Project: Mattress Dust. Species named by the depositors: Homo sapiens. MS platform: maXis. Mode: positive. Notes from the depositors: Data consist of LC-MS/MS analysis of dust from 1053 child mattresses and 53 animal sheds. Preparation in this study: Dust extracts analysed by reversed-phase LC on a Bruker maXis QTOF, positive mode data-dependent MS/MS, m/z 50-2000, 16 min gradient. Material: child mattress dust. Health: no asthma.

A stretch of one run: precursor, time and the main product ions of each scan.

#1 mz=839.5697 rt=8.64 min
<pre>
839.5697(100.0)
</pre>

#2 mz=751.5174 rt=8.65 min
<pre>
283.2623(1.3)
751.5172(100.0)
</pre>

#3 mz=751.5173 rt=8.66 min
<pre>
133.0848(1.3)
283.2634(1.1)
751.5156(100.0)
</pre>

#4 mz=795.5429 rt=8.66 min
<pre>
133.0873(1.5)
795.5421(100.0)
</pre>

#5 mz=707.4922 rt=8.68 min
<pre>
707.4918(100.0)
</pre>

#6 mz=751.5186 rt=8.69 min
<pre>
283.2633(1.6)
751.5162(100.0)
</pre>

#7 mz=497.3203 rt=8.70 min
<pre>
133.0813(5.3)
144.0768(8.9)
166.0916(7.8)
221.1351(6.1)
333.1910(5.5)
494.8083(7.1)
497.3190(100.0)
</pre>

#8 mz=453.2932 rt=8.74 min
<pre>
133.0853(8.9)
333.1883(9.8)
377.2123(7.5)
453.2927(100.0)
</pre>

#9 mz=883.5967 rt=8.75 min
<pre>
177.1128(2.2)
883.5953(100.0)
</pre>

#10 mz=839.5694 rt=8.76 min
<pre>
835.6154(1.0)
839.5698(100.0)
</pre>

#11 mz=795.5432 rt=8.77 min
<pre>
614.8938(0.8)
791.6025(0.6)
795.5441(100.0)
</pre>

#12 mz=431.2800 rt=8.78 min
<pre>
431.2805(100.0)
</pre>

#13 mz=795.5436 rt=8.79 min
<pre>
133.0874(0.8)
792.5906(0.6)
795.5432(100.0)
</pre>

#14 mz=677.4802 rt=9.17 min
<pre>
471.2329(5.1)
677.4776(100.0)
</pre>

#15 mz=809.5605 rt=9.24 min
<pre>
133.0876(1.7)
177.1147(0.8)
184.0734(0.8)
284.2663(0.7)
311.2933(1.9)
368.3829(0.8)
386.3984(1.1)
806.6091(1.2)
809.5604(100.0)
</pre>

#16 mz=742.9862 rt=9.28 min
<pre>
133.0855(21.6)
144.0745(10.1)
166.0872(6.2)
177.1131(19.0)
221.1388(7.8)
283.2638(100.0)
284.2680(15.8)
</pre>

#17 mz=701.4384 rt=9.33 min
<pre>
133.0859(9.0)
144.0751(4.9)
166.0935(3.5)
177.1125(5.5)
184.0723(2.4)
188.1022(3.2)
243.1238(2.4)
283.1716(2.8)
283.2626(45.1)
284.2667(8.0)
285.2732(2.9)
377.2150(2.4)
422.2499(2.4)
457.3489(2.5)
699.4534(2.5)
701.4363(100.0)
</pre>

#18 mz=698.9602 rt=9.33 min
<pre>
133.0870(17.6)
144.0779(5.8)
166.0901(4.2)
177.1132(11.7)
188.1034(4.5)
283.2640(100.0)
284.2672(31.0)
333.1848(4.3)
367.1903(5.7)
377.2169(6.1)
457.3513(8.8)
</pre>

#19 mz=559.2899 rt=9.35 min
<pre>
133.0868(1.5)
142.9391(3.3)
439.3374(8.1)
440.3349(5.3)
471.2398(1.9)
479.3289(1.9)
559.2889(100.0)
</pre>

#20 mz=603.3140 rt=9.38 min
<pre>
283.2610(3.1)
483.3684(6.8)
484.3694(2.8)
523.3538(2.5)
603.3141(100.0)
</pre>

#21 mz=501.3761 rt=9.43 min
<pre>
501.3034(1.1)
501.3759(100.0)
</pre>

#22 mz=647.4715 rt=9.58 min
<pre>
647.3337(2.5)
647.4696(100.0)
</pre>

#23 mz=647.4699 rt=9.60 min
<pre>
644.4303(3.3)
647.4717(100.0)
</pre>

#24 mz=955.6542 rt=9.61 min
<pre>
952.7152(5.4)
955.6536(100.0)
</pre>

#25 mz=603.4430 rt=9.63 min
<pre>
603.4430(100.0)
</pre>

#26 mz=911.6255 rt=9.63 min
<pre>
908.6637(3.2)
911.6237(100.0)
</pre>

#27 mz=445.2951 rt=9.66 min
<pre>
445.2918(100.0)
445.7938(71.0)
</pre>

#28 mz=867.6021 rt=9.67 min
<pre>
867.4868(1.4)
867.6019(100.0)
</pre>

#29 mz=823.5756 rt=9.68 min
<pre>
133.0873(1.1)
823.5756(100.0)
</pre>

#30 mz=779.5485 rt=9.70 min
<pre>
184.0728(2.1)
779.5470(100.0)
</pre>

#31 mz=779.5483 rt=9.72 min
<pre>
133.0867(1.0)
177.1119(0.7)
184.0744(1.8)
779.5473(100.0)
</pre>

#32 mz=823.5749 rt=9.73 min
<pre>
823.5746(100.0)
</pre>

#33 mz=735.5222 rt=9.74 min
<pre>
133.0848(1.1)
735.5208(100.0)
</pre>

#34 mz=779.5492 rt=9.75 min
<pre>
133.0851(0.7)
134.0916(0.6)
184.0758(1.9)
779.5496(100.0)
</pre>

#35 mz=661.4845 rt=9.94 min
<pre>
661.4854(100.0)
</pre>

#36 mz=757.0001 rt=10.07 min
<pre>
133.0874(8.6)
144.0768(5.9)
155.1040(3.5)
166.0878(4.9)
177.1092(8.1)
184.0738(24.9)
188.1035(4.3)
311.2951(100.0)
312.2966(21.5)
377.2148(3.8)
383.3077(3.5)
421.2345(3.6)
</pre>

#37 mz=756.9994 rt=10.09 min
<pre>
133.0881(11.9)
144.0773(7.6)
166.0907(13.5)
177.1120(9.4)
184.0730(39.0)
188.1021(6.4)
210.1152(6.7)
221.1352(5.1)
254.1510(4.6)
311.2939(100.0)
312.2978(26.1)
313.2967(7.1)
377.2087(4.3)
</pre>

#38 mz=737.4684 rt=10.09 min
<pre>
133.0860(9.4)
144.0777(5.0)
166.0893(3.9)
177.1091(2.3)
311.2949(67.2)
312.2967(17.2)
381.2990(4.9)
737.4625(100.0)
</pre>

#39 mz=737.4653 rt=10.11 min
<pre>
133.0864(6.3)
144.0786(4.3)
166.0898(5.5)
175.0969(2.1)
177.1143(4.0)
188.1042(2.0)
210.1127(2.1)
221.1391(2.5)
311.2938(54.3)
312.2972(14.7)
313.2979(2.3)
333.1898(2.1)
377.2134(3.4)
381.2963(9.6)
382.3032(3.2)
421.2383(2.2)
737.4626(100.0)
</pre>

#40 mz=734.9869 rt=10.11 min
<pre>
133.0852(10.9)
144.0780(7.1)
166.0906(4.4)
177.1134(10.6)
188.1045(3.3)
210.1185(2.9)
221.1396(3.4)
311.2944(100.0)
312.2969(25.4)
377.2172(3.3)
381.3004(4.4)
727.4085(3.1)
</pre>
